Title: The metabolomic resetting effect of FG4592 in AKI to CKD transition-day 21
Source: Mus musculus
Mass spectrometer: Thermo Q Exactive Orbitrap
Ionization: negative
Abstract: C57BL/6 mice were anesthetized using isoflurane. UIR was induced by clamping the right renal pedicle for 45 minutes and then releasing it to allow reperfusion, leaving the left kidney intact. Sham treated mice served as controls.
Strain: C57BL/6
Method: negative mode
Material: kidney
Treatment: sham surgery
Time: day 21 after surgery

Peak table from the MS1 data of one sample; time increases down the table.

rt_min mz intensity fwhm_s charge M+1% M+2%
8.29 261.071 1.1e5 3 1 13 -
8.29 514.326 8.5e4 3 - - -
8.29 487.307 6.0e4 3 - - -
8.29 242.140 4.8e4 4 - - -
8.29 413.222 4.0e4 8 - - -
8.30 628.729 5.0e4 4 2 77 -
8.32 281.140 5.4e4 11 - - -
8.33 169.086 5.4e4 9 - - -
8.33 293.064 4.6e4 3 - - -
8.34 158.977 5.0e5 11 - - -
8.35 112.984 6.1e5 112 - - -
8.35 235.953 7.1e4 54 - - -
8.36 164.071 5.5e5 140 - - -
8.36 124.039 3.7e5 141 - - -
8.37 137.023 2.8e5 2 - - -
8.37 229.053 4.9e4 6 - - -
8.37 273.884 3.4e4 46 - - -
8.39 473.146 3.3e4 4 - - -
8.39 247.155 1.0e5 7 - - -
8.39 515.087 7.4e4 4 - - -
8.39 302.198 5.3e4 10 - - -
8.40 137.023 3.0e5 1 - - -
8.41 369.196 5.5e4 5 - - -
8.42 158.977 5.0e5 24 - - -
8.43 263.129 1.1e5 5 - - -
8.43 221.082 1.1e5 14 - - -
8.43 293.097 4.6e4 6 - - -
8.43 198.113 4.3e4 6 - - -
8.44 257.176 8.4e4 12 - - -
8.44 320.151 8.0e4 3 - - -
8.44 208.097 4.0e4 11 - - -
8.45 109.003 5.2e5 8 - - -
8.45 116.034 2.6e5 120 - - -
8.46 256.156 3.9e4 4 - - -
8.49 225.113 4.9e4 155 - - -
8.49 268.029 3.7e4 3 - - -
8.50 273.171 9.2e4 8 - - -
8.51 157.086 8.0e4 63 - - -
8.51 438.171 6.3e4 3 - - -
8.51 379.162 4.1e4 4 - - -
